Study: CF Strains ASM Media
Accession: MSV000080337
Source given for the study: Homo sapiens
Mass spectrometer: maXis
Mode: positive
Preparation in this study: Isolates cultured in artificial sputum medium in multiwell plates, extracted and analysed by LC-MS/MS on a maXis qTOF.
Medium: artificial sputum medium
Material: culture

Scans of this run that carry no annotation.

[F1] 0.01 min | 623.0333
291.941 : 11
351.957 : 14
393.970 : 14
413.977 : 14
415.971 : 14
455.985 : 24
457.976 : 10
475.996 : 23
477.990 : 30
478.989 : 10
540.007 : 88
541.009 : 17
558.012 : 28
623.033 : 100

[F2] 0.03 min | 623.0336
190.980 : 9
331.953 : 18
332.937 : 10
393.971 : 19
413.978 : 22
415.971 : 21
455.990 : 20
457.992 : 9
475.993 : 15
477.989 : 40
540.008 : 90
541.008 : 14
558.019 : 22
623.033 : 100

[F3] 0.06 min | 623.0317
289.941 : 10
290.927 : 13
333.950 : 13
393.970 : 21
413.975 : 15
415.971 : 33
455.986 : 23
475.992 : 26
477.990 : 46
478.991 : 10
540.007 : 98
541.003 : 17
558.019 : 46
623.030 : 100

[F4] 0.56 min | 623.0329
287.949 : 11
289.944 : 11
291.936 : 12
331.956 : 23
393.974 : 23
413.977 : 35
415.972 : 16
455.992 : 29
475.998 : 15
477.989 : 55
540.006 : 100
541.009 : 12
558.014 : 23
623.035 : 86

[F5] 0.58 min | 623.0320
167.997 : 9
290.928 : 11
351.961 : 9
393.967 : 17
413.981 : 11
415.975 : 10
455.987 : 8
475.994 : 21
477.988 : 40
495.995 : 8
540.008 : 76
541.008 : 13
558.013 : 43
623.033 : 100

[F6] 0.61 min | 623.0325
268.985 : 7
331.958 : 7
351.956 : 8
393.971 : 8
411.984 : 9
413.977 : 14
415.976 : 9
455.987 : 21
475.995 : 16
477.993 : 18
540.005 : 97
541.008 : 7
558.013 : 16
623.034 : 100

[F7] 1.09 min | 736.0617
115.034 : 11
326.961 : 12
377.874 : 13
456.909 : 11
515.133 : 11
517.717 : 9
563.628 : 10
591.773 : 13
602.723 : 10
610.915 : 10
644.008 : 100
645.015 : 21
645.095 : 11
646.024 : 28

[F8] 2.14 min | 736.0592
115.037 : 28
218.921 : 11
226.997 : 12
377.021 : 11
530.927 : 10
544.757 : 12
552.005 : 15
552.846 : 13
580.867 : 10
602.006 : 12
623.038 : 11
644.007 : 100
645.026 : 10
648.276 : 11

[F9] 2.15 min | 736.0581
114.064 : 11
176.066 : 9
228.080 : 10
456.800 : 14
472.988 : 9
487.770 : 12
542.866 : 9
548.839 : 12
559.922 : 11
562.752 : 9
594.732 : 13
606.874 : 9
644.011 : 100
645.007 : 15

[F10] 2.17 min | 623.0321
247.939 : 9
331.954 : 12
353.960 : 9
393.969 : 23
413.977 : 9
415.972 : 13
416.951 : 8
455.988 : 20
457.977 : 10
475.994 : 22
477.992 : 44
540.006 : 89
558.016 : 44
623.033 : 100

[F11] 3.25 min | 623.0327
204.974 : 12
289.952 : 11
331.955 : 12
391.985 : 10
393.972 : 34
415.975 : 16
455.990 : 20
457.983 : 14
475.992 : 24
477.985 : 21
540.007 : 90
541.004 : 14
558.017 : 38
623.032 : 100

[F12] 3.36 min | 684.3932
103.035 : 16
144.084 : 16
152.071 : 14
171.077 : 15
230.112 : 100
231.119 : 13
239.095 : 13
243.134 : 63
299.155 : 14
356.220 : 63
357.212 : 13
436.704 : 14
455.285 : 21
622.022 : 14

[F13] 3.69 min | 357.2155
97.100 : 17
98.987 : 16
143.096 : 16
153.000 : 30
181.062 : 25
197.062 : 27
238.048 : 19
246.099 : 21
257.104 : 21
261.021 : 100
263.026 : 19
271.079 : 19
273.088 : 19
355.063 : 44

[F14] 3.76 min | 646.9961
219.118 : 13
227.129 : 11
230.120 : 11
252.132 : 11
341.177 : 13
428.218 : 15
470.699 : 12
482.878 : 13
484.977 : 14
498.585 : 12
568.951 : 12
644.010 : 100
645.011 : 26
645.348 : 12

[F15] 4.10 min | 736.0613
143.079 : 16
211.054 : 14
213.123 : 22
270.000 : 16
298.104 : 16
313.192 : 13
321.115 : 14
420.898 : 15
533.078 : 15
540.257 : 13
590.314 : 14
625.242 : 13
644.008 : 100
714.625 : 13

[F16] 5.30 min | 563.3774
131.002 : 10
149.010 : 10
172.989 : 11
175.021 : 10
197.074 : 11
210.951 : 10
247.147 : 11
269.054 : 10
333.243 : 9
341.021 : 14
433.926 : 9
521.275 : 10
560.312 : 13
563.378 : 100

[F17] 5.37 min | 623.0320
80.056 : 12
125.988 : 18
329.947 : 12
353.951 : 13
373.961 : 15
393.964 : 21
411.982 : 12
413.974 : 14
455.987 : 29
475.990 : 29
477.989 : 24
540.005 : 94
558.015 : 27
623.032 : 100

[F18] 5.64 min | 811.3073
137.055 : 6
256.825 : 8
311.738 : 8
358.827 : 6
409.153 : 9
412.887 : 6
425.137 : 100
425.282 : 8
426.137 : 24
427.092 : 7
427.139 : 12
428.123 : 11
648.741 : 8
672.921 : 7

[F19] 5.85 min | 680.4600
141.089 : 21
144.080 : 23
197.007 : 26
198.850 : 24
267.114 : 24
322.848 : 21
326.100 : 25
330.725 : 24
384.191 : 19
466.962 : 18
489.809 : 16
493.228 : 20
674.882 : 18
680.464 : 100

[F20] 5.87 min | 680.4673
109.098 : 20
251.120 : 13
256.863 : 13
368.723 : 15
399.069 : 18
429.947 : 17
437.191 : 26
439.063 : 16
458.714 : 13
458.961 : 13
570.812 : 14
622.058 : 28
675.797 : 13
680.467 : 100

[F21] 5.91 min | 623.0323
190.977 : 13
248.976 : 16
331.955 : 19
393.970 : 32
413.979 : 22
415.972 : 16
455.985 : 21
475.994 : 40
476.987 : 12
477.991 : 29
540.005 : 79
558.015 : 23
558.066 : 12
623.033 : 100

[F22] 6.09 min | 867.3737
169.023 : 4
192.066 : 4
359.215 : 4
422.045 : 3
437.196 : 6
439.225 : 3
453.169 : 100
454.171 : 39
455.167 : 27
456.168 : 9
504.881 : 3
604.531 : 3
604.648 : 3
651.012 : 4

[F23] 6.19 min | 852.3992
174.876 : 8
208.883 : 9
437.193 : 100
438.195 : 29
439.214 : 8
516.801 : 9
596.833 : 9
627.013 : 10
629.205 : 9
683.139 : 9
786.982 : 9
794.854 : 12
807.991 : 12
808.044 : 12

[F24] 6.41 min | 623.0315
186.124 : 11
331.953 : 20
351.962 : 16
353.956 : 11
393.969 : 25
415.973 : 17
455.990 : 24
475.991 : 26
477.989 : 39
519.997 : 13
540.005 : 100
558.019 : 64
558.086 : 11
623.031 : 89

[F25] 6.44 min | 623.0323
125.990 : 21
289.943 : 22
353.953 : 14
373.956 : 13
393.973 : 16
411.989 : 14
413.976 : 18
415.966 : 20
455.986 : 25
475.994 : 32
477.988 : 36
540.005 : 100
558.017 : 29
623.033 : 96

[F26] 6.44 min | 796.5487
117.092 : 25
228.975 : 25
229.119 : 26
392.055 : 27
409.215 : 27
451.998 : 26
627.929 : 24
684.048 : 30
752.443 : 25
754.992 : 24
757.271 : 25
763.449 : 29
794.489 : 34
796.542 : 100

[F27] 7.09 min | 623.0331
289.935 : 19
341.303 : 35
353.950 : 18
413.972 : 27
415.974 : 38
443.253 : 25
455.989 : 47
475.994 : 32
477.992 : 18
478.986 : 28
540.005 : 87
541.009 : 20
558.016 : 41
623.034 : 100

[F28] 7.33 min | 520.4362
140.066 : 13
182.094 : 9
184.074 : 7
203.128 : 7
227.195 : 8
239.842 : 7
240.132 : 7
242.284 : 100
243.287 : 42
259.015 : 9
333.925 : 7
357.957 : 8
358.300 : 8
417.207 : 9

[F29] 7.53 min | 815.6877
86.100 : 9
104.105 : 19
144.880 : 7
164.925 : 7
184.073 : 100
185.075 : 17
239.083 : 10
254.822 : 9
264.236 : 8
327.976 : 7
352.152 : 8
376.284 : 10
619.771 : 9
675.618 : 15

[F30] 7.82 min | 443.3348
85.063 : 10
102.095 : 9
136.065 : 11
144.082 : 8
151.993 : 8
161.067 : 9
175.063 : 10
239.098 : 10
283.265 : 12
319.194 : 10
340.331 : 8
341.330 : 11
426.085 : 9
443.335 : 100

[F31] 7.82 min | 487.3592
113.096 : 16
115.071 : 12
142.998 : 13
143.089 : 17
161.092 : 10
191.125 : 8
193.023 : 8
327.235 : 11
337.213 : 9
371.160 : 15
385.209 : 11
397.149 : 10
397.200 : 11
487.361 : 100

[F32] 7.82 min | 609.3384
117.090 : 7
133.067 : 7
139.150 : 6
183.098 : 7
185.075 : 6
207.113 : 9
237.052 : 7
307.271 : 7
327.152 : 6
390.344 : 7
434.857 : 6
538.054 : 7
590.375 : 7
609.338 : 100

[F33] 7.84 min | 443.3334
104.095 : 9
107.083 : 8
111.103 : 9
212.237 : 9
215.090 : 8
215.972 : 8
253.105 : 12
270.163 : 10
283.262 : 9
284.261 : 10
299.007 : 11
302.243 : 9
321.218 : 11
443.333 : 100

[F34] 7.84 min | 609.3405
107.963 : 9
118.967 : 12
124.077 : 14
146.844 : 11
186.088 : 8
222.883 : 9
243.290 : 8
279.190 : 9
327.231 : 8
415.220 : 9
428.258 : 9
467.160 : 9
607.334 : 15
609.337 : 100

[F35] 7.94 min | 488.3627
133.102 : 38
164.925 : 50
206.902 : 42
209.138 : 29
215.135 : 55
259.028 : 31
281.194 : 33
338.997 : 38
363.334 : 68
406.854 : 38
419.204 : 42
428.284 : 58
486.415 : 40
488.357 : 100

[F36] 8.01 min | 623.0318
123.993 : 10
184.067 : 10
264.265 : 15
331.949 : 13
351.961 : 14
393.966 : 20
413.967 : 13
415.974 : 14
475.990 : 16
477.993 : 27
540.004 : 100
541.006 : 16
558.024 : 22
623.031 : 65

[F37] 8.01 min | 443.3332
107.046 : 11
154.053 : 13
162.090 : 13
173.056 : 17
174.036 : 13
179.981 : 12
184.076 : 12
291.191 : 12
335.143 : 14
341.307 : 12
367.204 : 14
440.388 : 12
441.390 : 16
443.330 : 100

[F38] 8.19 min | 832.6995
125.002 : 6
130.991 : 6
164.927 : 6
184.074 : 100
264.282 : 12
283.026 : 7
383.008 : 7
506.338 : 6
519.252 : 7
575.499 : 10
689.644 : 12
773.157 : 7
813.710 : 7
830.673 : 15

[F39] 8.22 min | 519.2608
181.100 : 11
184.078 : 16
202.106 : 11
237.147 : 10
250.965 : 11
251.048 : 21
251.135 : 11
256.261 : 10
264.262 : 10
268.317 : 10
273.184 : 14
363.172 : 19
516.384 : 13
519.259 : 100

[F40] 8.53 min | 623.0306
253.751 : 13
254.946 : 15
274.930 : 14
290.923 : 14
351.957 : 22
353.952 : 13
393.963 : 28
413.981 : 16
415.976 : 31
475.999 : 16
477.988 : 43
540.005 : 100
558.013 : 36
623.032 : 100

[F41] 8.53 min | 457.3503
137.078 : 12
137.973 : 13
149.091 : 14
157.101 : 10
168.085 : 12
169.123 : 11
351.179 : 15
355.682 : 12
375.833 : 12
378.315 : 11
381.329 : 11
417.277 : 12
455.281 : 11
457.352 : 100

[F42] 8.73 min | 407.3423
109.071 : 10
122.108 : 14
163.021 : 15
168.988 : 9
169.076 : 10
182.082 : 9
183.096 : 9
184.071 : 31
264.265 : 22
368.398 : 9
395.408 : 9
405.336 : 18
405.367 : 9
407.341 : 100

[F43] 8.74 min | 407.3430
86.094 : 6
87.099 : 6
91.052 : 6
120.996 : 5
144.085 : 6
149.844 : 6
177.134 : 8
184.075 : 22
185.130 : 5
195.087 : 7
248.945 : 6
264.267 : 19
297.147 : 5
407.342 : 100

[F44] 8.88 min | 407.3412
86.093 : 7
105.083 : 11
110.095 : 9
143.008 : 6
153.166 : 6
174.926 : 9
182.083 : 11
183.085 : 14
184.072 : 22
185.075 : 8
209.115 : 7
264.266 : 6
265.275 : 7
407.339 : 100

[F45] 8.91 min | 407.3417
96.086 : 14
110.095 : 11
124.999 : 20
168.980 : 10
184.071 : 44
185.888 : 10
195.095 : 12
197.096 : 12
206.151 : 10
264.269 : 19
350.963 : 11
405.279 : 11
405.319 : 13
407.342 : 100

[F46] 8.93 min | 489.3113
105.011 : 10
135.039 : 8
199.964 : 9
214.109 : 9
248.136 : 10
283.263 : 7
304.077 : 7
307.104 : 7
343.141 : 8
363.177 : 9
373.313 : 8
429.279 : 8
486.343 : 10
489.311 : 100

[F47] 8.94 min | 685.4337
77.082 : 14
110.055 : 11
132.971 : 10
137.017 : 11
182.198 : 11
184.072 : 27
237.220 : 10
360.213 : 11
481.350 : 11
547.462 : 10
589.521 : 12
609.398 : 12
683.517 : 16
685.434 : 100

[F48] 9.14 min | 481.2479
88.040 : 12
111.084 : 14
125.096 : 13
127.055 : 15
230.140 : 12
293.083 : 15
294.132 : 12
309.268 : 14
397.299 : 17
425.185 : 15
426.177 : 14
433.743 : 13
479.207 : 13
481.249 : 100

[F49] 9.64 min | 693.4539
140.066 : 8
175.128 : 8
211.093 : 14
222.137 : 7
284.815 : 9
409.259 : 12
423.324 : 8
437.213 : 24
505.353 : 14
506.352 : 18
551.499 : 8
691.439 : 13
691.516 : 26
693.454 : 100

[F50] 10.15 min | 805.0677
101.057 : 16
115.072 : 16
117.089 : 43
157.100 : 31
175.130 : 55
176.136 : 27
184.073 : 32
186.121 : 26
215.147 : 33
233.171 : 100
291.215 : 21
313.234 : 20
661.619 : 18
802.464 : 20

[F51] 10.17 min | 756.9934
87.041 : 16
145.086 : 25
184.073 : 100
200.120 : 33
203.125 : 25
214.141 : 14
229.140 : 14
255.155 : 12
319.218 : 15
615.499 : 13
617.512 : 13
661.609 : 16
662.615 : 12
756.999 : 27

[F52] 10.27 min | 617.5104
83.085 : 41
112.085 : 45
269.941 : 45
270.238 : 45
303.038 : 46
322.255 : 42
338.166 : 42
352.028 : 44
455.985 : 55
477.983 : 65
478.032 : 72
540.010 : 60
558.019 : 61
617.513 : 100

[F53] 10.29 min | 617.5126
187.057 : 48
213.127 : 49
288.942 : 56
290.035 : 49
413.984 : 57
477.983 : 52
519.995 : 43
527.127 : 43
540.011 : 100
558.022 : 53
574.363 : 66
603.093 : 42
614.449 : 55
615.570 : 50

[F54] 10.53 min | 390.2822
112.980 : 13
134.100 : 9
140.019 : 15
165.023 : 13
165.155 : 9
174.081 : 11
187.973 : 11
192.053 : 12
206.071 : 11
278.158 : 11
323.256 : 9
328.268 : 10
388.196 : 10
390.283 : 100

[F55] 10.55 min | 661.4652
95.087 : 13
108.083 : 15
126.089 : 13
137.094 : 13
195.107 : 13
264.266 : 16
405.230 : 13
448.367 : 13
489.290 : 13
489.353 : 39
490.365 : 17
551.326 : 35
553.534 : 12
661.466 : 100

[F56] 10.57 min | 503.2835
109.063 : 17
109.098 : 13
206.888 : 15
353.108 : 15
378.288 : 16
399.264 : 18
425.716 : 17
440.193 : 18
457.271 : 47
457.299 : 25
482.385 : 15
501.314 : 19
501.412 : 20
503.286 : 100

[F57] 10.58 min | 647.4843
119.089 : 13
242.278 : 12
250.249 : 14
262.256 : 16
264.269 : 100
265.273 : 19
280.263 : 17
322.360 : 16
335.221 : 26
395.199 : 12
445.262 : 13
523.251 : 14
531.247 : 15
647.480 : 88

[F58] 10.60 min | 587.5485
85.100 : 15
95.083 : 17
117.088 : 20
119.082 : 14
169.816 : 13
184.074 : 21
284.963 : 15
297.284 : 13
545.356 : 14
584.602 : 21
585.360 : 16
585.470 : 22
585.614 : 13
587.544 : 100

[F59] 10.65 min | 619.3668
149.098 : 13
167.964 : 14
252.274 : 12
264.265 : 18
351.958 : 16
393.973 : 17
455.988 : 16
475.995 : 25
477.988 : 26
540.009 : 100
558.017 : 56
583.783 : 12
617.563 : 12
619.364 : 41

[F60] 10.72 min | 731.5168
157.123 : 17
164.005 : 17
184.071 : 100
201.118 : 16
206.141 : 19
215.165 : 30
235.177 : 19
237.199 : 16
273.206 : 22
293.199 : 23
354.274 : 16
617.514 : 18
619.551 : 18
677.487 : 18
